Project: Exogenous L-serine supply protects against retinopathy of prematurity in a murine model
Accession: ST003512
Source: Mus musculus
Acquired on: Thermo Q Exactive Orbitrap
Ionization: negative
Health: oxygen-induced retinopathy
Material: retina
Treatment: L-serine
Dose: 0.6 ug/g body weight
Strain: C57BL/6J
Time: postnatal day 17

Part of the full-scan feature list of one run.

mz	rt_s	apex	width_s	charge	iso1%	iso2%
178.9326	1298	4.2e4	12	-	-	-
326.8504	1298	3.9e4	8	-	-	-
366.8428	1298	2.4e4	8	-	-	-
432.8145	1298	1.2e4	7	-	-	-
210.9125	1299	2.0e4	11	-	-	-
448.7888	1299	1.4e4	7	-	-	-
254.8735	1300	1.2e4	10	-	-	-
270.8475	1303	1.7e4	10	-	-	-
374.7720	1306	4.0e4	13	-	-	-
496.7102	1306	2.2e4	11	-	-	-
205.8312	1306	1.6e4	76	-	-	-
376.7702	1306	1.3e4	14	-	-	-
512.6839	1306	1.2e4	7	-	-	-
414.7645	1307	2.6e4	19	-	-	-
430.7383	1307	1.1e4	9	-	-	-
83.0238	1309	8.8e4	22	-	-	-
92.0241	1309	2.7e4	21	-	-	-
130.0396	1309	2.2e4	62	-	-	-
81.0445	1309	2.1e4	16	-	-	-
172.9155	1309	2.0e4	31	-	-	-
108.0189	1309	1.7e4	23	-	-	-
203.8330	1309	1.6e4	69	-	-	-
189.0768	1309	1.3e4	63	-	-	-
177.0767	1309	1.2e4	42	-	-	-
161.0454	1309	1.2e4	13	-	-	-
336.8162	1310	3.5e4	16	-	-	-
292.8264	1312	7.6e4	16	-	-	-
156.9121	1312	3.2e4	18	-	-	-
130.9738	1312	3.0e4	15	-	-	-
338.8143	1312	1.3e4	16	-	-	-
204.9382	1312	1.2e4	23	-	-	-
162.9461	1313	4.4e4	55	-	-	-
294.8245	1313	2.4e4	16	-	-	-
74.9665	1313	2.2e4	25	-	-	-
183.9639	1313	1.3e4	21	-	-	-
210.8806	1313	1.2e4	13	-	-	-
480.7362	1315	3.2e4	19	-	-	-
240.8561	1315	1.3e4	13	-	-	-
420.7987	1315	1.3e4	8	-	-	-
174.9820	1315	1.2e4	21	-	-	-
